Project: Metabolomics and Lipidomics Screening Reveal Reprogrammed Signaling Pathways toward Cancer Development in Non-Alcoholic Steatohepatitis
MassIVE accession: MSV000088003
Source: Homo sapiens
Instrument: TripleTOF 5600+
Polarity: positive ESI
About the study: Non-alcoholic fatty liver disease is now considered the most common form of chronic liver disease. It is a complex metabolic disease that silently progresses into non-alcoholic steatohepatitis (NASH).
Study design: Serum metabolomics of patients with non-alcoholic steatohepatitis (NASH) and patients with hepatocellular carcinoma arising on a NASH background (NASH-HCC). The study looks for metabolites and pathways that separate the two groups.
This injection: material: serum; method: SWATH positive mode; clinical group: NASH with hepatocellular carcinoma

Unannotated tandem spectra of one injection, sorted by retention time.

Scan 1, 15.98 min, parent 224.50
81.0705:23 91.0540:28 95.0840:24 140.9984:25 145.1010:29 149.0226:100 155.1423:24 159.0660:33 165.0576:36 205.1586:78 207.1658:24 214.2510:25 217.1078:25 220.1842:39

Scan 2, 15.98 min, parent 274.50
57.0706:4 106.0877:7 119.0487:5 149.0226:100 150.0274:11 205.0862:13 227.2003:6 256.2999:22 257.3053:4 265.1676:5

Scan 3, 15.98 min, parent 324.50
112.8955:10 133.0960:9 279.2334:38 284.2927:24 297.2419:12 301.1477:9 302.3063:100 303.3101:21 307.2427:10 310.2363:18 312.3260:23 313.3254:9 314.3364:32 320.2940:10

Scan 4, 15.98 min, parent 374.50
85.0271:17 119.0482:30 149.0213:57 267.1243:27 351.1938:21 353.2086:72 354.2082:20 355.1029:16 355.2047:15 358.2921:14 365.2819:15 370.2940:100 371.3014:43 372.2462:30

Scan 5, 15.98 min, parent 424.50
119.0478:48 119.0838:72 135.0794:23 267.1232:63 387.1812:39 407.3002:41 408.2959:29 409.1639:100 410.1689:41 411.2573:28 413.2730:22 414.3211:26 415.2107:87 422.2750:25

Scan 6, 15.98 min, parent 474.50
184.0724:100 341.0208:26 342.0156:8 429.0888:22 440.3294:15 445.1158:34 446.1186:12 452.3104:8 453.1673:52 454.1723:10 462.1561:8 464.3011:21 467.2350:9 468.3130:19

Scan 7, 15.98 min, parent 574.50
464.2788:63 482.2918:24 483.1166:82 484.1216:34 528.1775:31 542.1910:87 543.1976:27 556.2770:57 557.2714:35 560.1978:100 561.2039:30 561.3225:24 563.3116:19 567.3665:18

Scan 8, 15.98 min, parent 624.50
221.0826:15 355.0674:54 356.0659:23 357.0652:15 484.1226:36 584.1401:20 610.1764:71 611.1811:45 612.1754:33 613.1848:16 615.4407:15 616.1688:100 617.1630:42 618.1652:16

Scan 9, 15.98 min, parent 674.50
341.0180:51 355.0672:44 409.1629:45 429.0907:43 651.3793:48 657.3386:57 658.3600:48 659.2591:61 660.4398:78 661.3836:100 663.3996:58 668.4307:47 669.3569:43 672.4190:55

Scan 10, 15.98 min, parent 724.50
184.0713:40 337.2375:37 409.1601:64 425.1295:100 426.1346:27 701.3904:55 701.5591:36 702.4124:37 704.4714:33 705.3646:29 705.4181:55 706.4145:34 709.4064:29 710.4128:27

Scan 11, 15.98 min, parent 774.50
409.1631:71 751.4489:36 755.3900:39 756.3652:31 758.2225:85 759.2256:37 760.2222:40 762.5736:31 764.3585:32 767.5471:27 768.5397:30 769.3851:32 770.4827:45 772.5495:100

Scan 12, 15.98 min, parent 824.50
425.1370:100 426.1411:24 453.1694:23 802.4385:15 804.5185:17 805.3807:15 812.5539:24 814.5602:15 816.5904:45 817.3246:15 817.5658:16 817.6118:19 818.5864:30 820.3463:19

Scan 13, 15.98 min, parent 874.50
850.5153:88 853.4872:52 855.9231:62 856.5645:64 856.7786:66 857.2800:50 857.4624:57 858.5588:100 859.2424:57 859.5480:62 860.5805:76 862.4602:57 868.5216:74 872.4835:62

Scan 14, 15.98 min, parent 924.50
472.5783:50 904.6042:100 905.5027:48 905.6580:50 906.3414:60 906.7992:52 907.3918:46 908.4310:48 909.3686:54 909.9430:50 911.2907:50 914.4691:62 921.4150:54 922.5006:53

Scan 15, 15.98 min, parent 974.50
416.2096:57 904.2074:60 951.5696:42 957.5502:46 960.0294:40 960.1497:50 962.1599:57 965.5176:100 967.4805:75 968.4682:38 969.5504:43 970.1663:38 971.2111:42 972.1375:50

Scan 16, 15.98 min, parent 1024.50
416.2074:94 702.3415:63 1000.1141:66 1006.5381:61 1006.7391:72 1006.8583:61 1007.5038:64 1009.5449:77 1011.5674:61 1013.3652:81 1014.5648:69 1015.5328:100 1021.4550:78 1022.0454:61

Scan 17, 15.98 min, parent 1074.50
416.2066:42 702.3374:38 1013.5087:28 1027.5753:28 1051.4611:32 1053.4802:34 1054.6403:30 1057.6324:100 1058.6327:55 1058.6904:32 1059.5930:37 1063.9608:31 1067.1437:29 1071.4662:49

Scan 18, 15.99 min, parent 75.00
53.0024:11 56.0479:5 59.0487:100 60.0469:18 60.0815:9 61.0386:10 65.0387:6 69.0439:24 70.0631:13 72.0453:5 72.0797:19

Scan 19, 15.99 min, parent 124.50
57.0679:8 58.0643:53 59.0471:23 59.0715:17 65.0374:12 72.0783:12 73.0628:13 77.0378:7 107.0697:10 108.0770:19 114.0903:7 118.0849:100 119.0857:9 121.0274:14

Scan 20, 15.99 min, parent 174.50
91.0535:21 93.0636:14 107.0480:18 117.0670:13 121.0288:15 135.0440:34 135.0986:18 141.0844:13 149.0217:74 152.1455:19 158.1534:100 162.1060:21 163.0384:32 170.0926:13

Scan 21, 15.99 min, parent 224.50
91.0541:17 93.0703:25 121.0644:28 149.0236:100 159.0645:27 165.0559:24 177.1275:19 205.1606:92 206.1619:22 207.1645:17 214.2564:23 217.1136:19 220.1814:34 222.1136:21

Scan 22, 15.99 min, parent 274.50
106.0863:8 119.0500:4 149.0239:100 150.0263:8 205.0850:7 227.2012:5 256.3006:14

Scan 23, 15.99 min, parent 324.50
277.2129:10 279.2301:47 280.2375:9 284.2947:13 297.2436:14 302.3051:100 303.3082:21 309.2075:10 310.2281:11 312.3261:17 313.3211:9 314.3423:26 317.1129:11 320.2924:9

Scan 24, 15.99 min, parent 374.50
85.0265:20 119.0474:34 129.0546:15 149.0220:49 267.1185:26 351.1971:25 353.2091:90 354.2151:25 358.2956:20 365.2826:25 370.2947:100 371.2976:38 372.2437:26 372.3073:18

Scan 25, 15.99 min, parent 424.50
119.0485:36 119.0843:40 267.1240:54 404.2741:14 407.3034:34 409.1644:100 409.2386:19 410.1678:35 411.2788:17 415.2125:40 417.2133:15 419.2193:21 420.2631:17 422.2572:24

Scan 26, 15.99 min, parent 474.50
184.0733:100 341.0176:19 429.0911:13 440.3347:12 445.1202:24 452.2605:9 452.3145:13 453.1655:43 454.1724:13 454.3242:11 461.2433:14 464.2959:27 465.2650:9 468.3128:16

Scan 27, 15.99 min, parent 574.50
464.2822:54 483.1166:95 484.1245:24 485.1409:21 500.2963:22 528.1788:34 542.1929:100 543.1895:33 556.2791:74 557.2842:30 560.2038:78 561.2034:26 564.2943:26 565.2784:22

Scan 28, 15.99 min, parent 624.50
281.0544:14 355.0694:40 356.0720:16 357.0699:15 484.1251:25 584.1394:13 603.3250:11 610.1818:57 611.1875:35 612.1810:28 615.4521:16 616.1666:100 617.1762:32 618.1710:13

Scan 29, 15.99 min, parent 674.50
341.0181:41 409.1588:66 429.0896:57 465.3038:47 654.1226:32 655.3683:31 657.3603:54 659.2741:38 660.4429:47 661.3918:100 662.3910:41 663.3956:59 669.3356:35 671.4282:31

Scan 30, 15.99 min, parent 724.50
184.0732:22 337.2374:41 353.2126:21 409.1641:50 425.1393:100 701.3788:22 703.5580:25 704.4875:24 705.4224:55 709.4163:28 713.4964:19 717.3909:23 720.3875:17 722.4344:20

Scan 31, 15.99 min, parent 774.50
184.0721:43 409.1648:100 410.1654:55 425.1369:38 755.4006:68 757.2314:32 758.2134:93 758.3492:36 759.2049:51 760.2170:63 768.4133:46 769.4131:31 769.4424:51 772.5507:86

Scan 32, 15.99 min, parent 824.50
425.1343:100 426.1422:17 427.1328:12 806.5374:15 810.5004:11 812.4324:13 812.5391:11 813.4820:11 816.4678:19 816.5664:31 817.5697:20 818.5239:17 819.4575:13 824.5065:12

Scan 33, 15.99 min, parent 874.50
120.0780:56 579.5261:57 672.3740:64 674.4155:62 851.6573:72 853.9682:66 855.6861:54 856.5499:63 860.2615:94 860.5944:100 861.6288:88 862.3108:60 862.4945:54 869.5323:60

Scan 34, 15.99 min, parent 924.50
856.3099:48 900.6033:50 901.4553:50 903.4832:55 905.4362:73 905.6323:100 907.4534:82 908.4500:53 909.2519:58 910.2316:63 912.1166:66 912.9152:53 917.4637:53 922.5112:53

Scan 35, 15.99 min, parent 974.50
416.2094:38 951.4396:31 955.4285:33 956.6818:41 957.4594:31 958.1665:31 959.5580:48 962.3693:37 965.5461:79 966.5458:44 966.9478:37 969.6262:31 970.4054:31 970.5565:100

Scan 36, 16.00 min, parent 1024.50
416.2143:100 1006.0992:57 1008.0467:59 1008.4506:46 1009.5962:46 1009.9401:44 1012.6093:60 1013.6306:40 1014.6176:59 1015.3074:42 1019.4712:45 1021.5098:53 1022.2452:68 1022.3619:46

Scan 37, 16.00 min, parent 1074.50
416.2145:53 1050.5293:55 1052.5809:64 1053.5643:62 1054.3452:65 1054.5938:72 1056.9354:58 1057.6023:100 1058.6530:60 1059.5021:60 1060.1581:51 1060.4656:51 1062.5543:74 1064.6023:54

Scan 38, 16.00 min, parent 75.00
52.0299:6 53.0019:14 53.0386:6 55.0525:5 58.0284:6 59.0481:100 60.0501:7 60.0802:15 61.0320:11 69.0441:26 70.0640:18 72.0797:4

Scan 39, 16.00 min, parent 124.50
55.0546:9 58.0657:91 59.0480:16 59.0720:12 65.0392:28 72.0804:11 73.0651:19 77.0389:13 91.0544:13 118.0848:100 119.0888:11 121.0271:15 121.0925:9 122.0953:9

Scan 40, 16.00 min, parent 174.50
77.0392:25 81.0700:22 93.0688:21 105.0696:26 107.0485:24 135.0444:61 149.0244:61 158.1524:100 159.0657:22 159.1555:20 162.1131:32 163.0371:22 165.0828:20 170.0955:34

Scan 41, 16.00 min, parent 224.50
73.0621:19 81.0691:22 91.0522:22 93.0686:24 149.0224:74 155.1419:25 159.0656:24 165.0562:28 205.1583:100 206.1674:20 207.1626:25 214.2528:28 217.1130:21 220.1798:27

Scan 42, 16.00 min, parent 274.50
106.0854:6 119.0487:5 121.0274:4 149.0231:100 150.0269:9 205.0855:7 251.1645:5 256.3009:15

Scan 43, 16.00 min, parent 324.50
112.8939:10 279.2301:42 280.2324:12 284.2910:17 301.1458:11 302.3041:100 303.3076:25 304.3073:11 307.2469:8 310.2335:10 311.2174:9 312.3241:21 314.3405:25 320.2924:23

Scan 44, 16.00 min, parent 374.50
85.0275:18 119.0491:45 129.0540:14 149.0230:41 267.1228:32 351.2012:15 353.2119:96 355.0724:21 355.2137:16 362.3254:18 365.2812:21 367.1818:18 370.2964:100 371.3011:22

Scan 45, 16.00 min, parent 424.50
119.0484:33 119.0823:26 149.0242:15 267.1231:53 407.2955:21 409.1573:100 409.2961:15 410.1600:21 411.2433:19 413.2777:17 415.2111:26 416.2173:14 417.2062:16 422.2571:27

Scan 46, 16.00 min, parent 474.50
184.0745:100 341.0198:24 429.0911:14 440.3339:10 445.1215:27 446.1220:13 452.3011:10 453.1685:30 454.3341:11 455.3374:9 461.2291:11 464.2943:22 465.2865:13 468.3110:12

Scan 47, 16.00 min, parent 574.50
112.8956:25 427.1539:31 428.1608:27 464.2872:78 468.1499:22 483.1158:97 484.1194:29 528.1762:22 542.1833:100 556.2809:82 557.2895:33 560.1921:75 561.2183:25 565.3109:26

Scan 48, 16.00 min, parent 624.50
355.0733:37 356.0737:14 484.1319:19 584.1476:14 610.1832:65 611.1909:30 612.1859:28 613.3151:14 615.4343:16 616.1719:100 616.4213:16 617.1760:38 617.3708:16 618.1735:15

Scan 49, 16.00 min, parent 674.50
341.0288:28 409.1681:51 429.0940:50 465.3055:35 651.3609:28 654.3793:34 657.3882:31 658.3695:44 660.4617:67 661.3884:100 662.4014:35 663.3890:29 665.3870:31 672.4006:36

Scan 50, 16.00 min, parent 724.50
184.0705:29 337.2340:32 353.2063:34 409.1635:40 425.1323:100 426.1405:24 703.3839:32 704.4526:49 705.3962:42 706.4149:25 707.4101:29 708.4439:24 709.4113:22 711.4025:27

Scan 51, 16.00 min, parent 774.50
409.1630:100 754.5371:40 756.5267:35 758.2344:43 758.4365:40 759.3953:48 760.1475:35 761.2189:47 762.0525:40 763.4548:29 767.3870:39 771.4377:29 772.5420:72 774.5097:29

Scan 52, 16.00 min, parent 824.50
425.1342:100 426.1423:22 805.4880:23 806.4558:15 807.3090:17 807.4410:23 808.4115:15 810.4418:17 812.2774:18 813.3461:15 813.4679:24 816.5641:43 818.4203:19 819.2567:15

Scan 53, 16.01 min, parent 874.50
852.5244:64 855.5806:69 856.5667:58 857.4849:59 858.4564:67 858.5630:100 859.3807:95 860.5699:67 861.6049:67 862.3940:56 862.6166:56 863.4149:75 871.5291:56 872.5749:56

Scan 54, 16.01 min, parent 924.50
692.3743:100 901.5943:57 904.6171:94 906.2819:55 907.2778:80 907.4413:74 908.2335:57 908.4429:51 910.4625:57 910.8983:49 911.6295:61 913.0903:99 914.6656:53 921.4930:68

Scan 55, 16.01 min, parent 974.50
955.1050:50 957.1804:50 963.2794:50 963.5475:100 965.3161:41 965.5241:52 966.5433:45 967.4861:82 968.5374:67 969.1931:56 969.5888:58 970.4289:45 970.5595:47 972.6024:49

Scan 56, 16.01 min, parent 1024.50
416.2171:57 1001.5654:56 1002.9841:91 1006.0723:76 1006.5233:65 1008.0711:62 1008.4851:74 1009.5820:100 1010.0453:62 1010.6158:68 1013.5815:83 1022.0233:53 1022.7097:83 1022.9819:53

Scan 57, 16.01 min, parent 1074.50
416.2056:73 1034.4674:74 1053.5288:83 1054.5077:87 1055.3464:66 1057.2703:88 1057.6465:87 1058.6682:70 1058.9381:66 1059.6241:71 1060.0159:66 1065.6249:100 1065.9534:92 1070.6101:67

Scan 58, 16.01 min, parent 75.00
53.0022:7 53.0371:8 55.0526:6 56.0489:6 59.0487:100 60.0495:13 60.0782:6 61.0272:7 65.0385:4 69.0430:20 70.0631:5 72.0791:8

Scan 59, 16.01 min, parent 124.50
55.0548:9 57.0675:12 58.0655:69 59.0479:23 59.0717:23 65.0385:16 72.0806:13 73.0650:14 77.0367:9 79.0512:8 114.0910:14 118.0855:100 119.0887:18 121.0324:20

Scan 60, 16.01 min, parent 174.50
73.0658:15 91.0549:29 130.0681:16 133.0646:21 135.0447:40 135.1060:25 136.0513:21 141.0707:17 149.0256:76 156.0811:19 158.0956:27 158.1548:100 162.1131:37 163.0409:26

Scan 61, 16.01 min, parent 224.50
69.0708:23 81.0701:23 93.0704:37 95.0859:29 119.0487:27 149.0247:100 155.1435:22 159.0652:28 165.0562:31 205.1593:73 214.2562:23 217.1083:34 219.1741:26 220.1827:34

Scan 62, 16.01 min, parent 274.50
119.0466:5 121.0267:5 149.0221:100 150.0239:10 205.0839:4 256.3013:12 270.2756:5

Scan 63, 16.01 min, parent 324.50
112.8956:10 169.0495:14 279.2317:47 280.2365:11 284.2997:20 302.3070:100 303.3131:18 307.2530:17 310.2359:14 312.3257:30 313.2263:14 314.3424:35 317.1162:10 320.2953:28

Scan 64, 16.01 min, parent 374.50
119.0481:53 149.0227:52 267.1209:31 351.1933:22 353.2062:100 354.2085:23 355.0759:24 356.2130:18 358.2893:18 365.2748:26 370.2931:83 371.3029:28 372.2464:21 372.3049:17

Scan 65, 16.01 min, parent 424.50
112.8952:12 119.0494:40 119.0854:16 267.1235:54 379.2357:12 387.1854:20 405.2770:15 407.3050:19 409.1627:100 410.1681:19 414.3122:11 415.2050:20 419.2132:13 420.2599:11

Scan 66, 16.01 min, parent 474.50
127.0758:13 184.0728:100 341.0183:34 342.0145:14 429.0953:21 445.1187:40 446.1171:12 447.1205:13 453.1719:50 454.1751:15 454.3271:18 464.3154:16 465.2710:10 468.3131:13

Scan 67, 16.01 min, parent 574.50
464.2825:62 482.3014:26 483.1201:72 528.1802:36 542.1902:84 553.2841:23 556.2744:100 557.2894:35 560.2006:97 560.2913:29 561.2027:30 564.3192:37 565.3297:26 569.3022:27

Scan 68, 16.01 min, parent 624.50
221.0849:15 355.0747:45 356.0775:14 361.2763:13 484.1249:24 610.1849:84 611.1864:61 612.1942:33 613.1874:15 615.4394:22 616.1769:100 617.1741:33 617.3636:21 618.1697:19

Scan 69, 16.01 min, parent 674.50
355.0666:23 409.1615:37 429.0886:31 657.3640:40 658.3497:26 659.2778:27 659.3321:23 660.4540:36 661.3907:100 662.3963:30 665.3477:24 665.4163:23 666.4020:25 667.4681:26

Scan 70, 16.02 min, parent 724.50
184.0725:44 409.1634:44 425.1325:100 703.5812:48 704.4833:63 705.4149:72 706.4141:55 707.3041:28 707.4184:29 708.4196:35 709.4029:32 711.3391:29 716.3191:29 721.2905:29

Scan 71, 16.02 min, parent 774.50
409.1582:100 410.1596:41 425.1304:36 470.5675:29 758.2216:34 759.2253:45 760.2158:33 761.2280:34 769.3160:45 769.4206:48 771.4322:46 772.2426:29 772.4613:54 772.5345:61

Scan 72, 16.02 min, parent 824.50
425.1335:100 426.1433:17 427.1388:15 782.5199:11 806.2607:14 806.5844:13 812.5353:14 813.4957:17 814.2850:16 815.5906:12 816.5660:43 817.5931:17 821.4970:10 822.4085:15

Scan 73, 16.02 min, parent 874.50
602.4899:40 676.4045:39 851.7872:54 853.0269:48 855.4067:39 856.5956:100 857.5076:48 860.5873:79 860.8177:48 862.6335:39 866.5438:35 867.5182:77 868.4016:44 870.5804:35

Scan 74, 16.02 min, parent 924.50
690.3846:62 692.3860:73 902.5940:100 904.6128:74 905.4816:62 906.6115:62 907.4303:62 907.5090:76 908.4792:74 909.3976:66 910.4427:88 912.2487:79 919.4966:67 921.5140:92

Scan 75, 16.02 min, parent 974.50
416.2069:38 904.2004:46 954.1437:37 958.1687:44 962.1761:50 962.5409:46 964.5369:54 965.5330:100 968.5883:54 969.4150:39 969.5753:82 970.4318:47 970.6288:59 971.4117:63

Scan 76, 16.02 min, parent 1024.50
416.2062:68 991.0605:43 1002.6578:43 1004.3787:56 1008.0925:75 1009.5691:50 1010.3260:52 1010.5458:77 1012.0750:43 1012.4556:43 1013.5939:100 1014.6224:93 1017.4357:59 1018.2839:48

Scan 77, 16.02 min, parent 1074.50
416.2151:35 556.2704:31 702.3351:43 1051.8398:53 1053.5944:83 1056.6007:38 1057.4950:30 1057.6147:100 1058.4076:40 1058.5924:48 1061.1058:40 1066.5801:30 1067.9235:30 1071.7373:30

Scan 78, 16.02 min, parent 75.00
53.0017:10 53.0380:8 59.0482:100 60.0802:20 61.0253:23 69.0432:27 70.0644:7 72.0801:13 73.0036:4

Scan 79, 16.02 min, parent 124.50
58.0657:74 59.0504:34 59.0736:20 65.0387:18 72.0821:34 73.0654:20 77.0392:10 91.0556:10 108.0819:15 114.0934:13 118.0867:100 119.0900:14 121.0300:15 122.0949:18

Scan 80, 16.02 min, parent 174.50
73.0627:22 77.0387:27 84.9577:31 105.0694:24 107.0483:27 115.0530:24 135.0436:47 135.1062:26 149.0202:56 150.0247:29 158.1530:100 161.0951:22 162.1134:29 163.0374:34

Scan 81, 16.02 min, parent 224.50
69.0692:20 73.0634:26 93.0682:18 95.0844:19 129.0687:21 133.1005:20 145.1012:17 149.0223:96 159.0639:22 165.0543:23 205.1575:100 217.1119:17 220.1826:28 222.1117:21

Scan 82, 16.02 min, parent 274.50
57.0690:5 149.0222:100 150.0259:11 205.0849:6 256.2978:13

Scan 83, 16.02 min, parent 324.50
112.8965:10 169.0482:18 261.2232:10 279.2318:44 284.2962:13 297.2419:13 302.3093:100 303.3129:20 307.2506:13 310.2298:11 312.3309:21 314.3439:27 320.2983:30 321.2993:13

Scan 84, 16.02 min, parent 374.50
119.0491:45 149.0237:33 267.1238:23 351.1971:22 353.2095:100 354.2122:17 355.0704:23 355.1549:18 355.2131:17 365.2820:17 370.2948:53 371.2993:19 372.2478:24 372.3077:18

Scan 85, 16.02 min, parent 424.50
112.8942:16 119.0483:57 119.0847:15 185.1162:26 267.1226:72 387.1780:18 407.2912:33 408.3087:19 409.1603:100 410.1615:24 414.3045:15 415.2102:26 417.2116:15 422.2740:17

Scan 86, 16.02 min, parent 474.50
127.0740:14 184.0728:100 341.0171:21 429.0870:19 445.1209:28 446.1228:12 447.1178:13 452.3112:12 453.1654:24 454.1842:11 454.3270:18 464.2958:19 465.2747:17 466.2952:12

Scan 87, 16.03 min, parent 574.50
464.2807:43 483.1217:63 485.1630:16 528.1785:25 542.1978:70 543.1965:18 556.2857:100 557.2834:36 558.2877:19 560.2057:82 560.2891:17 561.2042:48 563.3455:19 564.3270:23

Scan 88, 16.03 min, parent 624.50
355.0707:33 356.0737:14 484.1226:16 584.1479:21 604.3651:11 610.1805:52 611.1770:30 612.1809:33 615.4346:20 616.1714:100 617.1725:35 617.3707:18 618.1741:23 618.3587:12

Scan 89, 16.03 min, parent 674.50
409.1547:31 427.3557:28 429.0921:43 653.3983:32 657.3098:33 657.3735:39 658.3552:32 659.2676:30 660.4542:53 661.3808:100 663.4047:53 664.4008:36 671.3181:27 672.2513:34

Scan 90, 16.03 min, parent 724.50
184.0716:35 337.2346:35 409.1589:38 425.1339:92 701.3734:41 703.5762:28 704.4741:51 705.4201:100 709.4085:52 713.2668:28 713.3701:28 716.3034:30 717.3347:47 720.4102:28

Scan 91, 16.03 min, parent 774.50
281.0509:32 409.1628:100 425.1370:33 427.1357:34 750.4153:41 755.3647:33 758.2203:85 759.2376:52 764.3542:40 767.5365:49 769.3014:29 770.4310:55 771.4326:29 772.5437:70
